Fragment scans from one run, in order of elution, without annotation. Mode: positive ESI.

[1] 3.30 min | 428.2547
89.059 73
124.080 9
133.085 100
134.089 7
155.096 14
177.111 63
178.115 6
199.122 8
221.137 19
239.146 8
243.151 7
283.174 6
327.199 5
428.258 5

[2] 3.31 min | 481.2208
207.049 11
233.066 30
251.082 20
277.095 19
392.191 8
414.190 10
436.205 12
447.238 26
447.736 15
448.249 10
450.239 13
458.227 100
458.728 35
459.226 15

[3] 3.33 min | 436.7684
89.059 59
103.041 9
133.086 100
166.089 21
177.110 45
189.039 9
210.112 15
221.139 20
243.148 9
281.175 9
303.054 9
354.218 12
387.295 8
428.755 9

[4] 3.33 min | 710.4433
89.061 3
103.072 4
133.085 9
147.100 5
177.110 15
253.166 2
459.444 2
544.286 2
585.656 3
625.555 4
693.386 3
693.429 11
694.423 5
710.454 100

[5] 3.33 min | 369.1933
89.051 44
118.092 40
121.043 47
145.016 39
193.941 37
253.917 38
266.846 41
297.200 37
324.122 40
339.912 37
358.203 63
358.704 42
359.212 48
366.693 100

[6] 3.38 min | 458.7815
89.059 69
133.087 100
155.102 12
164.962 11
177.110 82
188.105 19
219.133 12
221.135 21
232.128 18
239.146 21
243.155 27
351.201 13
426.844 23
439.744 12

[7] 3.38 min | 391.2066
103.079 12
152.083 6
188.096 6
210.114 6
219.000 5
283.177 9
317.156 5
328.205 5
328.916 5
331.887 8
380.220 6
388.708 23
389.201 15
391.211 100

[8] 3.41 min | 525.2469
189.043 12
233.069 19
251.083 24
277.093 30
321.120 16
370.168 13
458.228 13
491.258 40
491.761 30
492.264 11
494.268 29
502.249 100
502.754 56
503.258 12

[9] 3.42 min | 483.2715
89.062 23
133.085 100
134.089 15
166.088 22
173.074 25
174.023 15
177.112 39
178.115 21
239.146 16
276.153 23
283.176 23
288.157 14
333.061 14
397.246 13

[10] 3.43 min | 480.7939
89.059 64
131.067 27
133.085 100
165.104 29
177.110 70
188.101 27
199.122 26
333.058 60
353.195 26
423.341 27
431.845 31
446.968 27
464.900 36
465.882 39

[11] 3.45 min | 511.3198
87.048 14
89.059 26
133.087 100
166.089 15
177.111 52
188.103 29
210.115 13
240.112 14
254.139 22
283.174 14
494.299 16
505.291 57
505.798 21
507.492 28

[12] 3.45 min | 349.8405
89.061 33
152.059 36
189.038 26
199.129 29
205.101 28
207.055 46
208.054 30
219.118 30
233.070 100
251.082 47
277.093 71
284.142 42
339.407 28
342.392 27

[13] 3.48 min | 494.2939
89.062 100
177.106 56
233.065 30
367.795 28
369.846 29
398.856 27
399.347 31
418.327 32
437.341 29
467.529 40
474.490 38
476.813 29
480.233 26
492.252 23

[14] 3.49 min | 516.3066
89.060 80
107.070 12
117.094 9
133.086 100
177.110 41
178.116 6
221.140 20
239.152 6
243.151 11
283.176 14
327.198 8
371.234 5
428.263 7
516.305 5

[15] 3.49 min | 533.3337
89.060 53
133.085 81
134.082 16
177.111 57
210.115 14
221.138 23
242.965 15
265.162 20
298.170 28
435.318 15
525.327 15
527.306 100
527.803 42
533.331 15

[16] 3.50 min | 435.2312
89.062 54
103.075 86
133.083 89
177.104 45
178.113 39
283.163 53
314.842 39
348.377 41
349.912 55
375.213 57
388.888 66
416.100 57
432.741 41
433.262 100

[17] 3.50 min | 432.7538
103.073 50
133.083 87
135.066 80
177.111 100
207.064 68
253.907 53
306.151 70
316.388 54
350.863 96
371.225 51
379.221 53
386.874 70
390.955 71
416.864 79

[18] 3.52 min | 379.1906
89.060 13
133.088 4
152.057 6
174.071 11
177.111 12
196.082 6
233.069 8
240.106 9
262.124 7
277.095 11
321.123 9
325.109 4
328.159 4
379.195 100

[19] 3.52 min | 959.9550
149.056 11
344.051 13
489.509 17
513.403 16
551.138 14
605.195 10
620.790 16
704.738 12
762.138 11
812.000 16
882.691 17
941.010 13
941.088 12
959.957 100

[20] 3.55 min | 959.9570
460.702 10
506.186 12
582.675 7
631.294 12
686.723 8
788.388 10
790.253 9
799.154 9
812.443 11
817.144 11
847.205 13
874.714 11
877.887 7
959.962 100

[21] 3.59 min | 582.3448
89.059 39
117.090 8
131.069 7
133.085 100
155.097 5
175.095 5
177.111 53
199.124 12
221.140 24
239.152 8
265.164 6
283.174 10
327.202 10
371.224 5

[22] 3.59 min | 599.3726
89.060 51
133.085 92
134.092 17
177.112 100
219.121 19
221.138 24
232.132 18
277.093 21
283.180 19
322.125 16
590.866 25
591.363 30
593.337 28
593.842 33

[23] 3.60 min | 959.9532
89.063 56
255.050 56
270.866 40
291.097 63
300.180 52
327.120 51
680.715 63
687.849 54
731.769 100
776.637 46
817.618 41
942.305 38
950.490 38
957.992 56

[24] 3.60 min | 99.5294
79.017 100
80.992 44
88.024 54
97.029 82

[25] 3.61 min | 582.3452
87.044 21
89.058 55
133.085 83
177.112 100
195.125 36
207.055 19
221.137 39
283.199 21
349.161 22
415.262 19
467.838 25
530.877 25
566.807 22
582.337 24

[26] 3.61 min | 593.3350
89.058 58
113.059 32
133.082 100
177.111 43
221.065 22
254.142 26
437.479 37
446.844 26
458.852 34
463.245 25
480.241 24
486.889 27
521.836 31
567.257 30

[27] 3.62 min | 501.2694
89.057 12
103.074 11
133.084 13
185.088 9
261.154 9
305.825 9
362.836 7
444.448 8
468.844 7
478.909 8
498.273 11
498.783 8
499.272 10
501.274 100

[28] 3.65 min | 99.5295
88.022 54
97.031 100

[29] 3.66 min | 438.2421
89.060 66
133.086 100
134.087 8
146.090 8
177.111 78
188.103 12
199.124 12
210.113 9
221.138 26
232.129 13
233.065 11
283.176 24
284.178 10
393.208 10

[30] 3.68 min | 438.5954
89.059 65
124.079 9
131.070 8
133.085 100
144.074 10
146.092 13
177.111 51
178.112 9
199.125 8
221.132 12
239.145 7
265.166 10
283.171 14
327.197 16

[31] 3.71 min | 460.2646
89.060 65
133.085 100
134.088 12
166.091 12
175.095 15
177.110 79
177.152 12
221.138 29
232.131 16
254.142 13
283.174 21
327.201 17
349.185 12
437.240 12

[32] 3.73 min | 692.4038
87.049 11
89.060 33
117.093 10
133.086 100
175.097 13
177.111 49
221.136 23
265.160 17
309.181 9
459.287 7
510.261 7
662.393 7
689.353 7
689.925 7

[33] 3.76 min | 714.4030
89.060 55
133.085 69
177.110 98
221.137 20
243.146 27
264.914 15
265.168 25
287.173 17
309.695 17
310.339 20
331.699 18
525.289 16
711.928 21
714.394 100

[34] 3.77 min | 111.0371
74.981 34
79.019 57
87.002 43
88.023 100
97.037 10
99.010 12
100.033 44

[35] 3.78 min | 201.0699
120.046 17
176.983 21
182.123 17
184.967 22
201.073 100

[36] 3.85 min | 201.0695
87.032 6
132.043 7
155.976 7
156.979 8
173.126 7
189.093 10
201.071 100

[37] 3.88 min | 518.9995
157.043 30
267.851 30
321.928 31
375.936 25
387.889 26
404.998 28
432.491 39
498.491 33
498.573 33
498.949 35
498.989 31
507.507 75
508.003 100
516.487 43

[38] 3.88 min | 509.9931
133.074 23
213.878 27
218.098 28
385.319 23
385.875 22
386.477 26
395.486 27
451.493 39
480.486 26
488.834 25
498.493 44
498.562 23
507.266 43
507.498 100

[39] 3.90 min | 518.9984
195.141 34
305.849 27
330.981 50
350.972 33
351.399 34
387.161 30
389.391 31
426.772 40
481.021 28
498.486 66
498.995 29
507.505 100
507.994 32
516.522 47

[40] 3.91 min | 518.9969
133.088 20
240.039 19
327.206 17
441.015 16
455.844 19
498.488 40
498.994 19
501.613 16
504.223 17
504.724 20
507.498 100
508.012 17
516.280 17
518.998 23

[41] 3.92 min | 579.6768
89.059 60
90.067 10
113.059 10
133.085 100
155.102 10
161.065 10
177.110 72
199.126 29
221.138 13
316.843 11
419.300 10
523.276 12
562.801 10
576.388 16

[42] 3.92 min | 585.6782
89.059 42
102.066 31
117.090 28
133.087 100
177.110 35
178.115 44
254.144 48
298.169 32
316.855 30
435.177 35
472.549 22
525.805 25
552.916 27
566.802 23

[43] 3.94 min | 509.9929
134.089 16
279.909 16
332.992 15
391.698 16
422.798 15
481.242 27
482.751 18
498.485 37
498.745 16
499.120 15
500.751 23
506.688 16
507.500 100
507.999 47

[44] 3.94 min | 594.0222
89.065 27
133.087 100
175.094 51
177.116 41
179.128 24
210.107 23
219.033 31
221.142 24
247.120 31
309.192 21
403.836 23
535.119 33
571.037 21
579.451 24

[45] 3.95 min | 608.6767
87.042 12
89.060 50
115.078 18
133.086 100
155.105 11
177.111 30
178.116 12
221.134 22
240.109 9
265.165 21
285.076 9
327.203 12
391.382 13
591.749 10

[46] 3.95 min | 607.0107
88.050 19
89.059 100
133.085 86
133.140 20
157.087 15
177.110 64
179.124 15
221.137 37
255.043 15
265.165 20
283.176 46
309.189 31
327.193 25
604.394 20

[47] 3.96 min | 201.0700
119.976 11
183.152 10
201.072 100

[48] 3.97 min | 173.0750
104.007 11
132.007 14
135.977 14
149.934 14
150.016 24
152.066 18
167.946 10
171.068 13
173.079 100

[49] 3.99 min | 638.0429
89.069 25
130.084 23
133.086 100
175.094 34
177.110 31
189.091 23
199.017 26
199.126 47
221.136 33
276.066 22
413.014 27
549.169 22
605.305 23
620.241 28

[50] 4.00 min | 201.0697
119.973 10
153.966 3
155.072 14
201.072 100

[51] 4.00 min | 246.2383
211.916 2
228.202 1
228.232 5
246.241 100

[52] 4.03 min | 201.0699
160.965 9
174.932 11
183.979 9
194.989 10
201.071 100

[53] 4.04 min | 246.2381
205.016 9
205.131 15
228.226 11
240.958 3
246.242 100

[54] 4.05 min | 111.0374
74.979 29
87.002 35
88.022 100
88.066 8
97.027 69

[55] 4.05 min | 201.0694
131.970 10
146.963 9
182.978 8
201.072 100

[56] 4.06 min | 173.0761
124.993 9
127.050 3
133.978 13
148.047 10
151.011 9
156.963 11
167.853 12
173.078 100

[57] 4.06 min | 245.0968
180.163 11
187.085 10
193.123 15
226.178 53
227.170 8
227.193 8
245.097 100

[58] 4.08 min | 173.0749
111.040 9
113.961 10
133.925 7
148.046 12
150.013 9
156.182 7
173.077 100

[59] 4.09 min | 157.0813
97.958 29
139.111 40
157.084 100

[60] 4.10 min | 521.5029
89.060 18
133.086 38
133.109 19
221.139 20
284.833 19
323.142 17
375.812 18
438.282 23
460.735 19
498.505 39
507.497 100
510.008 30
516.506 22
519.001 29

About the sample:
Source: Homo sapiens
Instrument: maXis
Method: C18 reverse phase, ESI positive, maXis
Extract: ethanol-water 1:1
Clinical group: healthy
Material: facial skin swab
Study: Shiseido skin samples
